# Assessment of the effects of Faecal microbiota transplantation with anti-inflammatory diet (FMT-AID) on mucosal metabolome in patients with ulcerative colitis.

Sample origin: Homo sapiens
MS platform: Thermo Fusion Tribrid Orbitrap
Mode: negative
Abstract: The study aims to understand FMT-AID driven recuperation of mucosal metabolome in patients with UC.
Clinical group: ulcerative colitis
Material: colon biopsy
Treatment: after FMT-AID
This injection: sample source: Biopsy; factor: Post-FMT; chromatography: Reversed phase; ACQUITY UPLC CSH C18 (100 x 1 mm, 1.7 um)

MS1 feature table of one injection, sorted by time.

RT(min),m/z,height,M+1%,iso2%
12.51,119.947,7.5e4,-,-
12.51,92.928,2.6e4,-,-
12.51,135.895,1.3e4,-,-
12.51,271.835,1.0e4,-,-
12.51,126.881,9.3e3,-,-
12.51,182.897,6.5e3,-,-
12.54,136.863,2.0e4,-,-
12.54,289.934,1.9e4,-,-
12.54,281.864,1.3e4,-,-
12.54,235.858,1.1e4,-,-
12.54,213.880,8.5e3,-,-
12.57,136.892,3.7e4,-,-
12.57,219.952,2.9e4,-,-
12.57,342.060,2.7e4,-,-
12.57,213.915,1.9e4,-,-
12.57,176.884,8.5e3,-,-
12.57,110.985,7.3e3,-,-
12.57,167.928,7.0e3,-,-
12.60,104.954,6.0e4,-,-
12.60,211.918,5.5e4,-,-
12.60,91.013,3.4e4,-,-
12.60,119.907,3.4e4,-,-
12.60,193.952,2.6e4,-,-
12.60,121.904,1.4e4,-,-
12.60,226.996,1.1e4,-,-
12.60,174.960,1.1e4,-,-
12.60,269.838,1.0e4,-,-
12.60,132.900,9.8e3,-,-
12.60,289.896,8.0e3,-,-
12.63,132.868,7.4e4,-,-
12.63,221.843,4.1e4,-,-
12.63,177.957,3.2e4,-,-
12.63,201.889,2.8e4,-,-
12.63,317.831,2.3e4,-,-
12.63,153.868,1.5e4,-,-
12.66,166.924,5.6e4,-,-
12.66,167.837,3.5e4,-,-
12.66,136.863,2.3e4,-,-
12.66,547.957,2.0e4,-,-
12.66,207.015,1.8e4,-,-
12.66,261.939,7.7e3,-,-
12.69,134.865,4.5e4,-,-
12.69,134.866,3.0e4,-,-
12.69,174.887,2.2e4,-,-
12.69,138.980,1.9e4,-,-
12.69,279.867,1.4e4,-,-
12.69,281.854,1.0e4,-,-
12.69,171.832,1.0e4,-,-
12.69,316.532,9.3e3,-,-
12.69,228.903,7.4e3,-,-
12.69,784.150,6.6e3,-,-
12.71,265.851,7.7e4,-,-
12.71,257.819,6.1e4,-,-
12.71,163.897,5.0e4,-,-
12.71,217.866,4.7e4,-,-
12.71,205.840,4.6e4,-,-
12.71,315.833,3.2e4,-,-
12.71,169.833,3.0e4,-,-
12.71,160.842,3.0e4,-,-
12.71,165.894,1.7e4,-,-
12.71,209.834,1.7e4,-,-
12.71,324.529,1.7e4,-,-
12.71,189.871,1.2e4,-,-
12.71,458.078,9.1e3,-,-
12.71,438.567,8.8e3,-,-
12.71,162.049,7.1e3,-,-
12.74,255.822,5.8e4,-,-
12.74,267.848,5.2e4,-,-
12.74,154.898,1.3e4,-,-
12.74,155.866,1.1e4,-,-
12.74,219.863,8.7e3,-,-
12.74,157.863,7.9e3,-,-
12.74,91.099,6.2e3,-,-
12.77,219.845,6.0e4,-,-
12.77,170.871,1.9e4,-,-
12.77,164.836,1.1e4,-,-
12.77,146.983,1.0e4,-,-
12.77,143.934,9.2e3,-,-
12.77,232.945,7.3e3,-,-
12.77,173.118,6.3e3,-,-
12.80,207.837,4.9e4,-,-
12.80,90.994,4.5e4,-,-
12.80,135.902,2.4e4,-,-
12.80,125.873,1.9e4,-,-
12.80,325.537,8.6e3,-,-
12.80,223.840,8.1e3,-,-
12.80,290.874,7.0e3,-,-
12.83,215.869,6.5e4,-,-
12.83,162.839,3.0e4,-,-
12.83,259.816,2.0e4,-,-
12.83,187.874,1.6e4,-,-
12.83,127.870,1.2e4,-,-
12.83,269.845,1.1e4,-,-
12.83,137.899,8.6e3,-,-
12.83,297.862,8.6e3,-,-
12.83,314.024,7.8e3,-,-
12.83,256.846,7.2e3,-,-
12.83,228.997,7.0e3,-,-
12.83,195.811,6.7e3,-,-
12.83,338.875,6.3e3,-,-
12.86,172.868,1.1e4,-,-
12.89,170.944,9.6e3,-,-
12.89,229.012,9.0e3,-,-
12.89,161.063,8.5e3,-,-
12.92,90.994,2.7e4,-,-
12.92,628.070,1.0e4,-,-
12.92,627.123,7.6e3,-,-
12.92,231.881,7.1e3,-,-
12.92,178.963,6.1e3,-,-
12.92,227.129,5.5e3,-,-
12.95,91.013,4.3e4,-,-
12.95,628.057,7.8e3,-,-
12.95,174.982,7.0e3,-,-
12.95,182.897,6.2e3,-,-
12.98,223.849,8.9e3,-,-
12.98,195.051,6.4e3,-,-
13.01,185.875,1.0e4,-,-
13.01,197.808,9.8e3,-,-
13.01,617.960,7.0e3,-,-
13.04,389.069,7.5e3,-,-
13.04,174.926,6.6e3,-,-
13.07,343.867,1.0e4,-,-
13.10,91.013,2.7e4,-,-
13.10,393.850,9.9e3,-,-
13.10,305.918,6.8e3,-,-
13.13,140.012,6.3e3,-,-
13.19,361.872,8.8e3,-,-
13.19,174.930,7.2e3,-,-
13.19,146.931,6.9e3,-,-
13.22,166.975,7.4e3,-,-
13.22,202.961,5.8e3,-,-
13.25,173.540,1.1e4,-,-
13.25,273.002,6.9e3,-,-
13.28,116.931,9.9e3,-,-
13.28,90.997,9.2e3,-,-
13.28,475.837,5.8e3,-,-
13.28,286.912,5.6e3,-,-
13.31,174.960,8.4e3,-,-
13.34,91.013,3.9e4,-,-
13.37,89.034,1.1e4,-,-
13.37,136.910,9.0e3,-,-
13.37,174.926,7.9e3,-,-
13.37,109.029,5.2e3,-,-
13.40,187.889,7.3e3,-,-
13.40,388.874,5.9e3,-,-
13.40,495.846,5.4e3,-,-
13.43,90.994,3.4e4,-,-
13.43,143.935,1.3e4,-,-
13.43,187.942,5.3e3,-,-
13.46,146.931,6.1e3,-,-
13.52,143.935,9.6e3,-,-
13.52,117.936,7.4e3,-,-
13.52,323.029,5.8e3,-,-
13.52,458.862,5.3e3,-,-
13.55,327.921,7.5e3,-,-
13.55,141.030,6.0e3,-,-
13.58,244.948,6.1e3,-,-
13.61,90.994,4.3e4,-,-
13.61,154.975,1.4e4,-,-
13.61,96.961,8.2e3,-,-
13.61,167.035,7.0e3,-,-
13.61,174.926,5.8e3,-,-
13.64,168.030,7.2e3,-,-
13.64,447.838,6.8e3,-,-
13.67,224.999,6.0e3,-,-
13.70,350.859,4.9e3,-,-
13.73,154.975,1.5e4,-,-
13.76,146.923,3.0e4,-,-
13.76,166.975,6.7e3,-,-
13.81,310.871,5.1e3,-,-
